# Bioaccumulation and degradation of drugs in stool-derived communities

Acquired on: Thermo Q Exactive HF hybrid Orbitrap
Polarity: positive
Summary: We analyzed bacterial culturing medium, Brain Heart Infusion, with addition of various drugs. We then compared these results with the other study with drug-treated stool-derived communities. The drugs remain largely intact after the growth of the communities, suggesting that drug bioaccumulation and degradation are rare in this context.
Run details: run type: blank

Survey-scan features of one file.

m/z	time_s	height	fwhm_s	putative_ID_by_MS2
506.2962	25	1.4e6	4
348.1654	25	1.4e6	3
95.0495	25	1.4e6	4
480.2806	25	1.4e6	2
195.1016	25	1.3e6	4
251.1276	25	1.2e6	4
478.2648	25	1.2e6	4
468.2806	25	1.2e6	2
452.2860	25	1.2e6	2
373.2219	25	1.2e6	2
399.2381	25	1.2e6	3
113.0963	25	1.2e6	4
112.0181	25	1.2e6	6
508.3115	25	1.1e6	2
403.2328	25	1.1e6	5
496.3116	25	1.1e6	2
522.2915	25	1.1e6	2
510.2912	25	1.1e6	3
492.3169	25	1.1e6	2
512.3059	25	1.0e6	2
141.9586	26	3.9e7	5
110.0202	26	2.7e7	2
336.2016	26	2.3e7	2
290.1597	26	2.2e7	2
278.1598	26	2.1e7	2	C12H24NO6+
324.2016	26	1.5e7	2	C14H30NO7+
139.0753	26	1.3e7	2
115.0755	26	1.2e7	2
138.9953	26	1.2e7	25
461.2944	26	1.1e7	2
141.0910	26	8.5e6	2
292.1754	26	7.2e6	2
155.1066	26	5.8e6	2
154.9902	26	5.8e6	7
350.2173	26	5.8e6	2
84.0812	26	5.5e6	2
125.0598	26	5.1e6	2
201.1122	26	4.5e6	2
215.1278	26	4.3e6	4
382.2436	26	4.2e6	2
352.1966	26	4.1e6	2
276.1805	26	4.1e6	4
218.1387	26	4.1e6	2
394.2438	26	4.0e6	2
241.1433	26	3.9e6	2
364.1965	26	3.7e6	2
289.1644	26	3.7e6	2
116.1436	26	3.6e6	2
245.1382	26	3.4e6	2
89.5071	26	3.4e6	2
131.0703	26	3.1e6	2
338.2173	26	3.1e6	2
410.2384	26	2.8e6	2
111.0204	26	2.8e6	2
231.0933	26	2.6e6	2
366.2122	26	2.5e6	2
181.9883	26	2.4e6	25
224.0117	26	2.4e6	25
398.2385	26	2.2e6	2
287.1488	26	2.2e6	2
280.1755	26	2.0e6	2
187.0964	26	2.0e6	2
422.3472	26	1.9e6	2
130.1591	26	1.8e6	1
306.1545	26	1.8e6	3
110.5221	26	1.8e6	2
366.2485	26	1.7e6	2
199.0965	26	1.7e6	4
313.1642	26	1.7e6	4
259.1541	26	1.6e6	2
264.1804	26	1.5e6	2
109.0226	26	1.5e6	6
273.1331	26	1.4e6	2
331.1751	26	1.4e6	2
181.0858	26	1.3e6	4
169.9773	26	1.3e6	6
143.0703	26	1.2e6	2
97.5146	26	1.2e6	2
424.2543	26	1.1e6	2
371.2062	26	1.1e6	3
450.3787	26	1.1e6	2
328.9153	26	1.5e7	4
102.1280	26	1.0e7	4	C6H16N+
287.8887	26	9.4e6	4
60.0449	26	6.0e6	9
305.8993	26	4.4e6	4
88.1124	26	3.5e6	5
352.2328	26	2.8e6	3
166.0975	26	2.0e6	2
326.9199	26	1.8e6	4
433.8190	26	1.4e6	1
285.8935	26	1.3e6	2
90.0553	27	2.9e6	11
108.0810	27	2.7e6	2
116.0708	27	1.3e6	101	C5H9NO2 [M+H]+
122.0965	28	4.3e6	3
188.0930	28	2.8e6	6
200.9957	28	4.9e6	20
226.0167	28	1.0e6	2
110.0202	31	9.4e6	3
